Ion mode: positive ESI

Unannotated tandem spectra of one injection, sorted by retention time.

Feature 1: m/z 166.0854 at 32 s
120.0823 100
121.0835 21
166.0892 19
84.9599 15
103.0557 15
125.9806 10
148.0678 9
134.0234 9
139.0608 9
142.9554 8
138.0604 7
102.9712 6

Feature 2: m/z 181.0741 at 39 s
181.0706 100
159.9682 12
113.9636 11
138.0706 11
123.0449 10
143.0335 8
114.9477 7
159.0013 6
83.0461 6
107.9494 6
110.0675 5
122.0620 5
137.0750 5
123.0781 5

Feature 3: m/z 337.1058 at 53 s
337.1059 100
222.0826 9
281.9980 9
221.0194 8
278.0707 7
233.0994 7
291.0045 6
205.0974 6
246.1066 6
318.1262 6
202.1245 6
102.0884 5
197.0935 5
152.0664 5

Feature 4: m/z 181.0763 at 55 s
181.0723 100
141.9604 13
124.0531 11
116.9839 5
158.0136 5
108.9623 4
97.9781 4
142.0523 4
150.9427 4
134.9942 3
165.0858 3
123.0668 3
153.0733 3
132.0435 3

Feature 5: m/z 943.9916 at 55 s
943.9899 100
940.9646 24
228.9731 14
441.5193 12
357.8635 11
559.1189 11
834.5905 10
265.0204 9
625.8669 8
217.9740 8
348.1016 8
396.9990 8
418.9790 7
798.8466 7

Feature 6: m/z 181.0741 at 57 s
181.0728 100
159.9677 21
124.0467 20
172.0471 15
131.9798 12
141.9639 12
126.0067 11
83.9536 10
115.9796 8
153.0126 8
98.0578 7
116.9852 7
177.0577 7
122.0597 7

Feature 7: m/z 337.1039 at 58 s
337.1042 100
245.1108 7
304.1396 7
331.0857 6
199.0362 6
191.9437 5
96.0809 5
299.0652 4
335.0688 4
221.0768 4
335.2094 4
183.0680 4
289.0242 4
308.1184 4

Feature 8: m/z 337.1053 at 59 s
337.1056 100
204.0643 11
217.0904 9
319.2895 7
195.0668 6
140.0723 5
187.0252 5
221.0829 5
266.9663 5
320.0932 5
270.9380 5
233.1513 4
95.0843 4
180.9888 4

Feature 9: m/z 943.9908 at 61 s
943.9891 100
742.5247 11
800.1022 10
420.5088 9
461.0258 9
218.1891 9
940.9569 9
489.0682 8
840.9994 8
162.0804 8
207.1135 8
336.1273 7
688.1650 7
361.9404 7

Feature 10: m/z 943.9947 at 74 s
943.9954 100
777.5659 8
522.0716 7
773.9144 6
708.0397 6
812.6501 6
693.4086 5
849.0450 5
891.6926 5
158.9633 5
493.1397 5
546.0447 5
626.0223 5
450.9139 5

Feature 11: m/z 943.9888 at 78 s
943.9848 100
738.0582 11
313.1258 10
755.7617 9
480.9814 8
776.4829 8
719.7101 8
738.9445 7
863.7322 7
485.0763 7
558.9429 7
231.8997 6
390.9501 6
941.3268 6

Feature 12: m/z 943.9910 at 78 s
943.9850 100
345.0411 11
472.9128 9
375.6625 8
424.1920 8
682.2369 8
813.4318 8
366.9192 7
237.1068 6
270.1003 5
468.0328 5
458.0219 5
495.0859 5
520.7874 5

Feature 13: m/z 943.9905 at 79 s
943.9822 100
500.5118 14
291.7978 12
352.0303 12
557.3594 12
694.3516 12
336.0145 11
423.1329 11
788.3928 11
751.4352 10
792.0981 10
351.8128 9
405.0525 9
352.8585 8

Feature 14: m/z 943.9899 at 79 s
943.9937 100
329.0948 11
643.2213 11
430.0787 10
186.0450 9
678.9677 9
941.4796 9
248.1624 9
515.9631 9
548.2861 9
821.7226 7
351.0146 7
756.6045 7
708.0425 7

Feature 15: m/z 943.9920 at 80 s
943.9913 100
506.6978 8
253.9235 7
830.0793 7
159.0131 7
597.8953 7
432.0171 7
522.9066 6
568.9416 6
560.8105 6
711.8557 6
731.8994 6
507.4929 5
649.7993 5

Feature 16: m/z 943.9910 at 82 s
943.9922 100
359.2455 12
170.9983 12
420.2159 12
587.6433 12
767.0559 11
358.6789 11
402.0242 11
901.9802 10
789.0490 10
503.1040 9
244.0454 8
699.7471 8
526.9577 8

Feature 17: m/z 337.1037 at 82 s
337.1023 100
273.0898 11
243.0054 10
252.1250 7
317.1800 6
133.1073 5
189.0675 5
335.1591 5
192.0701 5
180.1521 5
259.0967 4
319.1468 4
212.1409 4
335.0829 3

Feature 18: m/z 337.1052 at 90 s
337.1016 100
251.1266 9
187.0616 8
178.0518 8
294.9137 8
258.0049 8
260.0391 7
182.1195 5
277.1201 4

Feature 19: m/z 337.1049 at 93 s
337.1068 100
246.0532 8
335.0899 8
314.0482 8
198.0921 7
188.0347 6
318.0852 6
237.1120 5
249.1661 5
318.1453 5
335.2181 5
272.9948 4

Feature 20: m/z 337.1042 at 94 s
337.1038 100
164.1108 10
309.2109 10
280.1281 10
334.2044 8
105.0315 7
270.1707 7
188.0852 6
272.0556 5
239.0584 5
175.0845 5
302.9121 5
168.1086 5
245.1266 5

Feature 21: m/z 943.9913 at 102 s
943.9891 100
323.0603 6
631.1281 6
830.3466 6
460.4942 6
612.7298 6
612.2214 5
437.1242 5
464.0871 5
716.7798 4
224.0283 4
766.9684 4
235.0322 4
511.1692 3

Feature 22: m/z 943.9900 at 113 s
943.9960 100
377.2034 8
505.9908 6
756.5041 6
464.9739 5
525.1123 5
680.7524 5
379.4243 5
874.7794 4
669.1155 4
771.7949 4
776.6433 4
640.6693 3
582.7703 3

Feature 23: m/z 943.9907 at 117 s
943.9833 100
722.9786 11
185.0423 10
441.0033 9
288.9503 9
776.8967 9
809.3691 9
737.9982 8
330.7928 8
884.7748 8
585.9837 7
716.2175 7
777.9073 7
650.6846 7

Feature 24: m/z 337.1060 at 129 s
337.1035 100
86.0335 10
335.1865 8
120.0423 7
171.0824 6
224.0996 6
81.0680 6
157.0454 6
271.1141 6
175.0819 6
155.0485 5
207.1135 5
290.9592 5
259.0649 5

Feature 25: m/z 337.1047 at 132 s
337.1039 100
251.0774 9
324.1286 9
318.0935 9
331.1345 9
163.0850 9
272.1267 8
308.9553 8
83.0496 8
291.0991 8
279.9903 7
262.0712 7
96.0811 7
205.1135 7

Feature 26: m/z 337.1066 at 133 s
337.1017 100
331.8003 12
258.0686 11
335.1218 11
251.1271 8
322.1933 8
165.0487 8
178.9804 8
178.0016 8
180.1040 8
300.0508 8
147.0710 7
148.0815 7
184.0277 7

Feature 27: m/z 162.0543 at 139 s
162.0533 100
143.0704 10
79.0170 9
140.0442 8
115.0737 8
107.0517 7
144.0443 7
150.0503 7
139.9827 6
122.0187 6
131.0381 6
131.9754 6
121.0270 5
148.9812 5

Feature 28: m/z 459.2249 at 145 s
459.2191 100
226.0926 14
240.0598 12
129.1156 12
457.1691 12
198.0812 12
131.0458 11
375.9940 11
96.0430 11
279.1718 11
220.0534 11
267.0837 11
345.1968 11
130.0856 10

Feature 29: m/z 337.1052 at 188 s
337.1065 100
335.2732 13
227.0992 9
288.1101 9
116.9857 7
204.0250 7
296.9522 7
312.1598 7
291.0460 7
261.1731 7
335.0381 7
149.0510 7
161.1221 7
189.1007 7

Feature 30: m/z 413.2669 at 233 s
413.2692 100
285.1306 12
269.0672 9
143.1015 6
331.2202 4
281.0962 4

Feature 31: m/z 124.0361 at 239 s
124.0362 100
119.0176 7
80.0478 5

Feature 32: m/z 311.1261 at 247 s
311.1246 100
142.9371 25
309.1598 16
211.1177 11
185.0909 9
252.9547 9
95.0457 8
222.1563 8
219.2091 8
255.1419 5
309.1266 5

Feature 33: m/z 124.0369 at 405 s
124.0379 100
115.9636 29

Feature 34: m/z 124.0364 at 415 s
124.0377 100
120.0344 34
106.0603 15

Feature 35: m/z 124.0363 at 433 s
124.0356 100
97.0105 18

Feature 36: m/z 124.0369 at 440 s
124.0854 100
124.0344 53
123.0782 12
123.0546 6

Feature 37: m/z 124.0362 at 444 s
124.0853 100
124.0357 43
123.0800 9
122.8388 5

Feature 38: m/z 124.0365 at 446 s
124.0365 100
98.0060 23

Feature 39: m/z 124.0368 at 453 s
124.0337 100
107.0610 45

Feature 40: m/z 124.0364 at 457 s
124.0866 100
124.0386 32
123.0749 20
123.0936 7

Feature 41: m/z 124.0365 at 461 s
124.0368 100
114.9883 14

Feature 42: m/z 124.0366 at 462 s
124.0371 100
83.0614 61

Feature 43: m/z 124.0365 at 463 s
124.0355 100
83.0592 17

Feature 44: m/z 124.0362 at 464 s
124.0356 100
96.0797 23

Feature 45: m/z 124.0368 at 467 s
124.0370 100
107.0134 16

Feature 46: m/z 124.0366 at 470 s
124.0864 100
124.0373 35
123.0920 27

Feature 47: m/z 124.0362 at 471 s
124.0879 100
124.0357 42
123.0876 26
123.9609 11
123.1209 8

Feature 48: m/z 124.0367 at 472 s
124.0352 100
84.0527 29

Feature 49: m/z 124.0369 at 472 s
124.0358 100
84.0422 23

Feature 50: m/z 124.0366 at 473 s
83.0616 100
124.0360 87

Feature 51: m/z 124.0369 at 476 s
124.0373 100
83.0595 18

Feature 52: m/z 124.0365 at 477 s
124.0862 100
124.0384 8
123.0912 6
124.2551 3

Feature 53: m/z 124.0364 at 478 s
124.0377 100
82.0658 10

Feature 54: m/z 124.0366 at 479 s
124.0374 100
83.0614 78

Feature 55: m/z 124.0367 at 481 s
124.0864 100
124.0359 17
123.0900 14
123.9607 7
123.1113 5

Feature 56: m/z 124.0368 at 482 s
124.0356 100
106.0140 31

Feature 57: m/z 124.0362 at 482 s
124.0328 100
83.0610 50
119.0209 31
97.0085 18

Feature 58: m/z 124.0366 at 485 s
124.0871 100
124.0355 23
123.0894 5
123.9652 4
124.0119 3

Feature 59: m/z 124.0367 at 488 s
124.0847 100
124.0353 28
123.0921 21
122.9683 8
123.0538 5

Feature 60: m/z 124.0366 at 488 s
124.0859 100
124.0365 15
123.9607 5
123.0887 4
123.0575 4

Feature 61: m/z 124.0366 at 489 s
124.0359 100
83.0594 30
80.0489 24
108.0574 23

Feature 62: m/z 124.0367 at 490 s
124.0339 100
83.0584 37

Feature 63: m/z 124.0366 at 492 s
124.0877 100
124.0350 22
123.0851 12
124.0542 4

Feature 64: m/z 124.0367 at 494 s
124.0371 100
83.0581 29
84.0534 9

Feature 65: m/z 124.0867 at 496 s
124.0863 100
83.0542 2

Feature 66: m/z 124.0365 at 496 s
124.0385 100
105.0436 40
83.0603 26
107.0562 21

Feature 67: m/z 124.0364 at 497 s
124.0385 100
83.0565 20
115.9640 17

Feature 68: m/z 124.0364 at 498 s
124.0379 100
84.0441 20

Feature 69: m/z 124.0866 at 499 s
124.0860 100
83.0571 7

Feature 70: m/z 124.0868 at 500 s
124.0868 100
107.0597 5

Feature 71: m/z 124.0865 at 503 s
124.0865 100
124.0350 17
123.0869 5
123.1140 2
122.8629 1

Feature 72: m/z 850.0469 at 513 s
807.9993 100
808.9984 31
543.9525 16
850.0446 14
807.9397 13
241.9475 10
248.9152 9
563.9619 9
250.9233 9
456.9690 8
423.1848 8
245.9338 8
848.0344 8
251.0969 7

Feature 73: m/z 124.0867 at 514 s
124.0868 100
124.0397 10
123.0780 9
124.0170 3
123.0982 3

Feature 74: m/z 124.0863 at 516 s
124.0876 100
124.0356 12
123.9589 4

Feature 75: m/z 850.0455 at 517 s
808.0009 100
675.9918 21
808.9828 16
692.4453 14
247.9312 12
182.9678 10
245.9341 10
246.9180 10
563.9598 8
694.0248 8
210.9190 8
315.9394 7
241.9469 7
366.2765 7

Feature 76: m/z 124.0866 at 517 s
124.0861 100
83.0600 4

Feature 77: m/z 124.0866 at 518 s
124.0871 100
83.0585 3

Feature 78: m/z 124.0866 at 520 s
124.0867 100
83.0613 3

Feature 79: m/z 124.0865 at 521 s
124.0856 100
124.0364 21
123.0867 5

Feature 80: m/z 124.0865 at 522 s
124.0861 100
124.0365 16
123.0919 7
124.1363 1

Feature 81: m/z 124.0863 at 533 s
124.0865 100
83.0601 2

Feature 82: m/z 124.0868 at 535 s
124.0871 100
108.5157 2

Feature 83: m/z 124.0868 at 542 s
124.0872 100
83.0611 7

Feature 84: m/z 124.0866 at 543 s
124.0873 100
84.0641 2

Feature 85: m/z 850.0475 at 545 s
808.0004 100
809.0100 18
675.9816 12
245.9419 9
243.9417 7
225.0376 7
255.1156 6
655.9720 6
563.9583 6
246.9146 5
151.0730 5
178.9743 5
200.9377 5
496.1957 4

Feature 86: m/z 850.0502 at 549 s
807.9982 100
543.9653 22
808.9908 19
315.9351 15
245.9244 13
675.9886 13
371.1029 11
451.9510 11
655.9596 11
246.9029 10
136.0358 10
248.9173 10
416.3571 10
471.9675 10

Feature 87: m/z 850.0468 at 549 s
808.0083 100
245.9386 21
808.9866 21
675.9873 15
232.9216 14
243.9427 11
93.0539 10
236.9594 10
212.9149 9
228.9041 9
676.9770 8
221.1218 8
471.9920 8
809.9726 8

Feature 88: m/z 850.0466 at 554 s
807.9917 100
808.9950 20
655.9822 19
236.9537 16
339.9380 14
245.9367 12
182.9693 10
250.9134 10
675.9810 10
240.9417 10
563.9728 10
471.9502 10
241.9384 9
451.9532 9

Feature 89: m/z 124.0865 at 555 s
124.0869 100
123.0829 12
124.0379 10

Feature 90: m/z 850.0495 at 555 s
808.0008 100
809.0004 23
675.9842 12
247.9314 11
850.0578 9
655.9810 8
245.9395 8
164.9602 8
695.9829 8
848.3140 7
583.9612 6
246.9141 6
249.9277 5
302.9415 5

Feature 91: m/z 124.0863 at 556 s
124.0849 100
83.0592 6
82.0661 6
116.9738 5
